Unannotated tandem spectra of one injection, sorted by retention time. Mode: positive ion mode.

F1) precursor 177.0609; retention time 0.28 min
62.983 5
70.066 1
71.069 1
87.978 6
116.009 1
117.988 4
131.019 1
134.019 6
135.022 1
136.048 8
137.095 1
141.004 1
141.987 3
149.012 1
159.014 13
159.998 35
160.080 1
177.061 100

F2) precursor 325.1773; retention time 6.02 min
54.066 4
125.946 5
130.852 5
172.151 5
184.162 4
209.117 17
237.112 12
325.178 100

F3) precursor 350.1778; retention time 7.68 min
72.938 3
86.097 4
90.948 4
151.021 2
165.037 3
179.052 2
237.058 3
255.066 2
257.084 3
303.105 3
305.120 14
307.135 55
309.151 94
323.132 2
325.146 11
327.162 100
348.162 2
350.179 9

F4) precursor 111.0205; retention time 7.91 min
53.003 4
55.019 2
55.055 34
57.071 2
67.055 4
68.050 3
69.071 100
70.029 5
70.066 4
79.000 3
83.061 4
83.086 2
87.005 6
88.005 54
91.055 3
93.071 6
97.010 38
106.015 3

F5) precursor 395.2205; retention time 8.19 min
116.972 41
116.985 21
131.000 23
145.015 20
158.995 26
173.011 47
174.990 70
177.006 38
181.052 17
185.011 18
187.027 22
189.006 74
191.021 17
203.021 22
313.167 36
331.178 100
349.188 57
367.200 19

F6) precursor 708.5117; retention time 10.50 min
57.071 15
195.177 5
248.082 5
327.077 7
383.141 32
439.148 6
439.204 58
495.267 100
532.910 5
551.331 52
607.394 42
618.013 5
663.452 19

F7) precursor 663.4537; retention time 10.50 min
57.071 14
59.028 2
105.070 2
307.113 3
322.847 2
327.078 21
336.744 2
344.034 2
383.141 41
397.055 2
439.154 2
439.203 51
495.266 100
551.252 3
551.329 40
607.391 14

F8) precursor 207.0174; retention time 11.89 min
57.936 1
74.938 1
84.946 1
102.957 2
115.964 100
116.972 7
133.975 48
138.980 2
142.975 2
156.991 5
165.114 2
165.991 7
184.002 12

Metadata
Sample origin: Mus musculus
Acquired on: Q Exactive
Extract: 80% methanol
Method: C18 RP UHPLC, Q Exactive, positive mode
Treatment: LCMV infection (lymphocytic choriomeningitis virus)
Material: blood serum
Title: Lab Serum Samples 11122019
Keywords: Mouse, serum
